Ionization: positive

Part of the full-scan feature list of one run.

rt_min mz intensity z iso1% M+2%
3.19 141.960 4.8e1 - - -
3.19 186.957 2.9e1 - - -
3.19 100.509 9.1e0 - - -
3.20 159.964 9.1e0 - - -
3.20 236.941 6.1e0 - - -
3.20 143.958 7.8e0 - - -
3.21 111.979 1.5e1 - - -
3.23 143.032 7.1e0 - - -
3.23 140.041 6.1e0 - - -
3.25 158.004 2.8e1 - - -
3.26 128.951 4.8e1 - - -
3.26 307.168 3.1e1 - - -
3.26 145.929 1.2e1 - - -
3.26 102.014 1.0e1 - - -
3.26 184.984 6.1e0 - - -
3.26 237.126 1.7e1 - - -
3.26 112.976 1.1e1 - - -
3.27 159.971 8.1e0 - - -
3.28 111.990 1.1e1 - - -
3.30 139.013 5.5e0 - - -
3.31 420.129 6.1e0 - - -
3.31 102.011 1.6e1 - - -
3.32 102.095 1.2e1 - - -
3.32 130.006 1.1e1 - - -
3.33 114.970 1.1e1 - - -
3.33 116.978 6.1e0 - - -
3.34 112.963 1.4e1 - - -
3.35 111.980 1.5e1 - - -
3.35 117.961 6.1e0 - - -
3.36 128.953 4.7e1 - - -
3.37 171.989 1.0e1 - - -
3.39 114.088 6.8e0 - - -
3.42 236.946 7.1e0 - - -
3.42 158.001 2.9e1 - - -
3.43 115.964 1.2e1 - - -
3.44 128.951 4.5e1 - - -
3.44 147.042 2.4e1 - - -
3.44 102.015 1.1e1 - - -
3.45 130.968 5.1e1 - - -
3.46 110.017 1.3e1 - - -
3.47 145.930 1.5e1 - - -
3.47 139.978 6.1e0 - - -
3.48 787.205 2.3e1 - - -
3.48 112.961 1.1e1 - - -
3.48 117.935 1.4e1 - - -
3.50 186.957 3.0e1 - - -
3.50 100.009 5.9e0 - - -
3.51 611.161 2.2e1 - - -
3.53 102.088 9.1e0 - - -
3.53 112.010 9.0e0 - - -
3.54 141.961 4.6e1 - - -
3.54 114.975 8.8e0 - - -
3.55 159.971 1.0e1 - - -
3.56 154.992 1.2e1 - - -
3.57 130.014 1.8e1 - - -
3.57 143.965 9.9e0 - - -
3.57 140.954 6.1e0 - - -
3.58 438.188 2.9e1 - - -
3.58 743.202 1.2e1 - - -
3.59 139.027 1.2e1 - - -
3.59 154.996 1.1e1 - - -
3.60 436.168 4.1e1 - - -
3.61 158.008 2.9e1 - - -
3.61 608.093 1.7e1 - - -
3.61 147.041 7.1e0 - - -
3.61 258.888 5.1e0 - - -
3.62 580.135 5.1e1 - - -
3.62 613.123 3.9e1 - - -
3.62 597.150 1.3e1 - - -
3.62 115.970 1.2e1 - - -
3.63 579.119 3.0e1 - - -
3.63 111.980 1.6e1 - - -
3.64 130.159 1.1e1 - - -
3.64 124.954 6.1e0 - - -
3.65 111.020 2.8e1 - - -
3.66 177.055 5.2e1 - - -
3.66 110.019 1.4e1 - - -
3.66 112.011 1.3e1 - - -
3.66 368.110 7.1e0 - - -
3.66 169.974 5.1e0 - - -
3.67 186.954 3.1e1 - - -
3.67 131.959 7.1e0 - - -
3.68 102.096 1.1e1 - - -
3.70 171.989 7.9e0 - - -
3.70 110.014 1.3e1 - - -
3.70 156.963 6.1e0 - - -
3.72 437.190 1.9e1 - - -
3.72 401.163 1.9e1 - - -
3.72 145.930 1.5e1 - - -
3.73 243.045 1.4e1 - - -
3.74 114.970 1.3e1 - - -
3.75 141.960 4.4e1 - - -
3.76 159.955 5.1e0 - - -
3.78 128.954 4.7e1 - - -
3.78 408.175 4.1e1 - - -
3.78 110.019 1.4e1 - - -
3.78 143.042 7.1e0 - - -
3.78 236.935 6.1e0 - - -
3.80 171.994 1.0e1 - - -
3.80 112.959 9.1e0 - - -
3.80 332.232 7.1e0 - - -
3.81 115.966 1.2e1 - - -
3.81 675.070 9.1e0 - - -
3.81 614.131 1.2e1 - - -
3.81 185.984 6.1e0 - - -
3.83 406.168 5.0e1 - - -
3.83 145.931 1.3e1 - - -
3.83 114.968 9.1e0 - - -
3.84 156.978 9.1e0 - - -
3.86 112.014 1.5e1 - - -
3.86 338.543 1.9e1 - - -
3.87 408.177 4.7e1 - - -
3.87 603.119 2.9e1 - - -
3.87 607.591 2.1e1 2 119 -
3.88 563.130 4.9e1 1 32 -
3.88 613.127 4.2e1 - - -
3.90 587.137 3.7e1 - - -
3.90 591.616 1.8e1 - - -
3.90 592.092 1.8e1 - - -
3.91 130.007 8.9e0 - - -
3.92 115.965 1.3e1 - - -
3.92 209.155 3.2e1 - - -
3.93 333.036 1.7e1 - - -
3.94 627.145 2.0e1 - - -
3.94 669.090 1.1e1 - - -
3.97 102.016 1.8e1 - - -
3.97 110.019 1.6e1 - - -
3.97 112.013 1.3e1 - - -
4.00 596.162 3.2e1 - - -
4.00 110.017 1.3e1 - - -
4.01 115.965 1.3e1 - - -
4.02 394.207 5.1e0 - - -
4.03 191.145 1.4e1 - - -
4.04 653.301 1.8e1 - - -
4.07 117.931 8.2e0 - - -
4.07 143.960 6.9e0 - - -
4.08 618.058 2.5e1 - - -
4.08 619.070 2.1e1 - - -
4.09 433.117 2.2e1 - - -
4.09 112.959 1.2e1 - - -
4.10 595.175 1.5e1 - - -
4.10 100.510 8.1e0 - - -
4.11 731.049 4.9e1 - - -
4.11 436.009 2.4e1 - - -
4.12 112.014 1.4e1 - - -
4.12 481.094 1.0e1 - - -
4.14 448.100 5.1e1 - - -
4.14 186.955 3.1e1 - - -
4.14 431.089 3.0e1 - - -
4.14 158.005 2.7e1 - - -
4.14 114.975 6.1e0 - - -
4.16 182.977 9.1e0 - - -
4.17 1182.198 4.2e1 - - -
4.17 592.604 2.9e1 - - -
4.17 1130.292 1.2e1 - - -
4.18 618.553 1.5e1 - - -
4.18 1186.222 8.1e0 - - -
4.19 665.077 1.9e1 - - -
4.19 158.003 3.6e1 - - -
4.19 563.184 7.1e0 - - -
4.20 181.048 2.4e1 - - -
4.20 115.967 1.8e1 - - -
4.22 111.985 1.4e1 - - -
4.22 126.962 6.1e0 - - -
4.23 476.289 1.5e1 - - -
4.24 186.952 3.2e1 - - -
4.25 171.994 1.1e1 - - -
4.25 117.932 7.1e0 - - -
4.25 117.954 5.8e0 - - -
4.25 110.020 1.1e1 - - -
4.27 331.165 6.1e0 - - -
4.28 102.015 1.3e1 - - -
4.29 449.099 1.8e1 - - -
4.30 597.873 3.3e1 - - -
4.30 1246.273 1.0e1 - - -
4.30 601.188 7.1e0 - - -
4.32 111.983 1.9e1 - - -
4.32 149.958 5.1e0 - - -
4.33 171.993 1.2e1 - - -
4.34 130.965 4.8e1 - - -
4.36 186.955 3.1e1 - - -
4.36 112.014 1.5e1 - - -
4.36 100.506 1.1e1 - - -
4.37 169.983 1.1e1 - - -
4.37 117.938 1.1e1 - - -
4.40 110.018 1.5e1 - - -
4.40 114.972 1.3e1 - - -
4.41 811.110 2.4e1 - - -
4.41 112.017 1.6e1 - - -
4.41 771.207 3.1e1 - - -
4.41 665.065 1.8e1 - - -
4.42 841.116 3.7e1 - - -
4.42 235.184 1.9e1 - - -
4.43 647.146 5.3e1 - - -
4.43 483.226 2.2e1 - - -
4.43 652.121 1.0e1 - - -
4.44 577.136 1.1e1 - - -
4.45 681.107 2.5e1 - - -
4.45 158.003 2.3e1 - - -
4.45 433.096 9.1e0 - - -
4.46 128.954 5.0e1 - - -
4.47 596.161 2.4e1 - - -
4.47 130.011 1.7e1 - - -
4.47 111.982 1.6e1 - - -
4.47 156.962 1.0e1 - - -
4.51 102.091 9.8e0 - - -
4.52 565.151 1.2e1 - - -
4.53 145.927 7.1e0 - - -
4.54 171.988 1.4e1 - - -
4.55 130.968 5.3e1 - - -
4.55 685.138 2.8e1 - - -
4.55 715.133 2.1e1 - - -
4.56 110.021 1.4e1 - - -
4.56 258.877 5.1e0 - - -
4.57 149.022 6.1e0 - - -
4.58 169.973 1.2e1 - - -
4.58 147.051 7.1e0 - - -
4.59 115.965 1.6e1 - - -
4.59 130.008 1.4e1 - - -
4.60 158.011 2.4e1 - - -
4.60 102.016 1.3e1 - - -
4.60 171.150 6.1e0 - - -
4.61 141.960 4.3e1 - - -
4.61 156.963 1.0e1 - - -
4.62 186.958 3.1e1 - - -
4.62 102.090 1.3e1 - - -
4.62 117.939 1.1e1 - - -
4.63 112.958 1.0e1 - - -
4.65 670.170 2.4e1 - - -
4.65 233.077 1.7e1 - - -
4.67 593.150 3.2e1 - - -
4.68 158.002 3.1e1 - - -
4.68 625.166 1.6e1 - - -
4.68 126.964 7.1e0 - - -
4.68 258.882 5.1e0 - - -
4.68 117.957 8.2e0 - - -
4.69 112.012 1.8e1 - - -
4.69 155.001 1.1e1 - - -
4.69 111.519 6.1e0 - - -
4.70 331.159 3.5e1 - - -
4.70 305.976 2.4e1 - - -
4.70 545.171 1.1e1 - - -
4.70 578.144 9.1e0 - - -
4.72 186.953 2.9e1 - - -
4.74 159.959 1.1e1 - - -
4.74 100.508 1.0e1 - - -
4.74 102.092 9.1e0 - - -
4.75 182.979 1.7e1 - - -
4.75 140.995 5.6e0 - - -
4.76 655.182 3.3e1 - - -
4.76 111.982 1.9e1 - - -
4.76 625.186 1.7e1 - - -
4.77 112.959 1.0e1 - - -
4.77 169.976 9.1e0 - - -
4.78 112.018 2.0e1 - - -
4.78 481.116 1.7e1 - - -
4.78 112.964 1.6e1 - - -
4.79 141.959 4.7e1 1 11 -
4.79 115.966 1.4e1 - - -
4.79 478.090 1.1e1 - - -
4.79 787.198 9.1e0 - - -
4.79 171.143 5.1e0 - - -
4.79 321.068 3.9e1 - - -
4.79 156.967 1.1e1 - - -
4.80 186.956 3.3e1 - - -
4.81 158.001 2.7e1 - - -
4.83 186.961 3.5e1 - - -
4.83 130.008 1.8e1 - - -
4.85 678.107 2.1e1 - - -
4.85 855.135 3.8e1 - - -
4.86 679.100 2.2e1 - - -
4.86 428.570 8.1e0 - - -
4.86 680.094 8.1e0 - - -
4.87 169.982 1.5e1 - - -
4.88 195.063 1.4e1 - - -
4.88 143.037 9.1e0 - - -
4.89 826.127 3.6e1 1 66 -
4.89 413.059 3.0e1 - - -
4.89 649.072 2.8e1 - - -
4.89 648.081 2.6e1 - - -
4.89 770.209 2.0e1 - - -
4.89 813.174 1.9e1 - - -
4.89 824.621 1.3e1 - - -
4.89 769.197 1.2e1 - - -
4.89 529.049 7.1e0 - - -
4.90 595.148 1.8e1 - - -
4.90 131.965 6.1e0 - - -
4.91 625.172 1.5e1 - - -
4.91 946.301 1.0e1 - - -
4.92 347.073 4.2e1 - - -
4.93 159.965 8.1e0 - - -
4.94 110.017 1.4e1 - - -
4.95 158.004 2.8e1 - - -
4.95 115.961 1.1e1 - - -
4.95 100.511 9.1e0 - - -
4.96 677.200 1.7e1 - - -
4.96 115.967 1.6e1 - - -
4.96 156.967 1.0e1 - - -
4.97 577.153 2.3e1 - - -
4.98 355.117 1.4e1 - - -
4.98 331.157 1.2e1 - - -
5.00 671.182 2.7e1 - - -
5.01 208.942 1.0e1 - - -
5.01 186.953 2.9e1 - - -
5.01 110.014 1.4e1 - - -
5.01 139.024 6.1e0 - - -
5.02 102.095 7.1e0 - - -
5.04 738.099 1.8e1 - - -
5.04 156.964 7.1e0 - - -
5.05 143.041 7.6e0 - - -
5.06 112.954 1.1e1 - - -
5.07 128.954 5.3e1 - - -
5.07 655.185 1.8e1 - - -
5.07 141.959 4.2e1 - - -
5.07 115.962 1.8e1 - - -
5.07 111.969 8.1e0 - - -
5.09 158.001 3.0e1 - - -
5.09 159.971 1.1e1 - - -
5.09 112.965 9.1e0 - - -
5.11 141.955 4.2e1 - - -
5.12 186.956 3.4e1 - - -
5.12 111.986 1.8e1 - - -
5.12 110.017 1.7e1 - - -
5.13 317.032 5.2e1 - - -
5.13 626.173 3.5e1 - - -
5.13 552.254 1.5e1 1 33 -
5.14 139.026 8.1e0 - - -
5.14 177.049 5.4e0 - - -
5.15 787.186 5.2e1 - - -
5.15 128.951 4.9e1 - - -
5.16 145.936 1.4e1 - - -
5.17 773.217 3.6e1 - - -
5.17 159.964 1.5e1 - - -
5.18 112.013 2.1e1 - - -
5.18 130.007 1.5e1 - - -
5.18 158.007 3.0e1 - - -
5.18 102.014 1.2e1 - - -
5.19 607.164 8.1e0 - - -
5.19 143.963 7.9e0 - - -
5.20 799.157 1.4e1 - - -
5.21 112.017 1.9e1 - - -
5.23 143.031 6.1e0 - - -
5.23 424.101 5.4e0 - - -
5.23 126.955 1.0e1 - - -
5.23 351.069 7.1e0 - - -
5.23 241.885 7.1e0 - - -
5.23 149.959 5.1e0 - - -
5.24 114.965 9.1e0 - - -
5.25 159.970 1.5e1 - - -
5.26 158.003 2.5e1 - - -
5.26 145.931 1.3e1 - - -
5.27 861.182 2.5e1 - - -
5.28 186.960 3.5e1 - - -
5.29 156.967 9.1e0 - - -
5.29 522.243 2.3e1 - - -
5.30 492.885 2.1e1 - - -
5.30 1285.243 8.1e0 - - -
5.31 1531.288 3.6e1 - - -
5.31 829.174 3.6e1 1 51 -
5.31 525.117 2.7e1 - - -
5.31 139.980 1.1e1 - - -
5.31 169.979 1.0e1 - - -
5.33 110.020 1.7e1 - - -
5.34 117.938 9.2e0 - - -
5.36 133.103 3.2e1 - - -
5.36 845.211 2.9e1 - - -
5.36 114.968 1.2e1 - - -
5.38 130.006 1.2e1 - - -
5.39 171.994 1.2e1 - - -
5.40 110.017 1.7e1 - - -
5.40 102.012 1.2e1 - - -
5.40 111.519 1.0e1 - - -
5.40 137.984 6.1e0 - - -
5.41 835.279 1.1e1 - - -
5.43 141.961 5.2e1 - - -
5.43 115.966 1.7e1 - - -
5.43 117.929 7.1e0 - - -
5.44 130.010 1.5e1 - - -
5.44 100.512 1.2e1 - - -
5.44 449.107 8.1e0 - - -
5.45 186.957 4.2e1 - - -
5.46 110.020 1.5e1 - - -
5.47 491.120 1.8e1 - - -
5.48 641.175 5.1e0 - - -
5.50 159.966 1.4e1 - - -
5.51 169.979 1.5e1 - - -
5.51 143.036 9.1e0 - - -
5.52 102.090 1.0e1 - - -
5.52 236.933 7.1e0 - - -
5.53 771.202 3.9e1 - - -
5.54 760.222 7.1e0 - - -
5.55 177.053 6.8e0 - - -
5.56 115.963 1.5e1 - - -
5.56 715.188 1.2e1 - - -
5.57 143.962 7.1e0 - - -
5.58 182.978 1.4e1 - - -
5.60 102.012 1.1e1 - - -
5.60 111.515 8.1e0 - - -
5.60 242.878 6.1e0 - - -
5.61 139.026 1.1e1 - - -
